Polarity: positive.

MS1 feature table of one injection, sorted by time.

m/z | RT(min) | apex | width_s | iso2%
115.966 | 13.40 | 2.7e1 | 6 | -
466.243 | 13.40 | 1.5e1 | 4 | -
140.995 | 13.42 | 3.0e1 | 13 | -
542.171 | 13.42 | 6.1e0 | 3 | -
353.245 | 13.44 | 1.2e1 | 5 | -
110.023 | 13.45 | 2.0e1 | 31 | -
291.603 | 13.45 | 1.3e1 | 3 | -
101.514 | 13.45 | 8.1e0 | 6 | -
290.598 | 13.48 | 1.7e1 | 5 | -
245.868 | 13.48 | 1.5e1 | 3 | -
506.222 | 13.49 | 3.4e1 | 4 | -
541.153 | 13.50 | 3.1e1 | 6 | -
101.511 | 13.50 | 1.4e1 | 7 | -
111.125 | 13.50 | 8.1e0 | 4 | -
641.072 | 13.51 | 9.1e0 | 5 | -
965.439 | 13.52 | 1.8e1 | 2 | -
304.957 | 13.52 | 1.7e1 | 8 | -
117.962 | 13.52 | 1.4e1 | 7 | -
145.956 | 13.53 | 2.2e1 | 5 | -
304.960 | 13.53 | 1.8e1 | 8 | -
256.913 | 13.53 | 1.6e1 | 6 | -
113.969 | 13.54 | 1.9e1 | 10 | -
153.975 | 13.54 | 9.1e0 | 6 | -
607.144 | 13.54 | 6.4e0 | 7 | -
302.967 | 13.55 | 4.7e1 | 13 | -
137.966 | 13.55 | 1.1e1 | 5 | -
101.015 | 13.56 | 1.2e1 | 2 | -
1022.350 | 13.56 | 9.1e0 | 2 | -
338.265 | 13.56 | 1.3e1 | 5 | -
507.216 | 13.56 | 9.1e0 | 4 | -
101.969 | 13.56 | 6.1e0 | 4 | -
243.874 | 13.57 | 4.2e1 | 5 | -
141.955 | 13.57 | 2.4e1 | 6 | -
165.986 | 13.57 | 1.5e1 | 3 | -
138.982 | 13.58 | 1.1e1 | 4 | -
366.354 | 13.58 | 9.1e0 | 4 | -
182.959 | 13.60 | 2.9e1 | 6 | -
537.144 | 13.60 | 2.2e1 | 3 | -
639.068 | 13.62 | 1.5e1 | 3 | -
101.509 | 13.62 | 1.0e1 | 4 | -
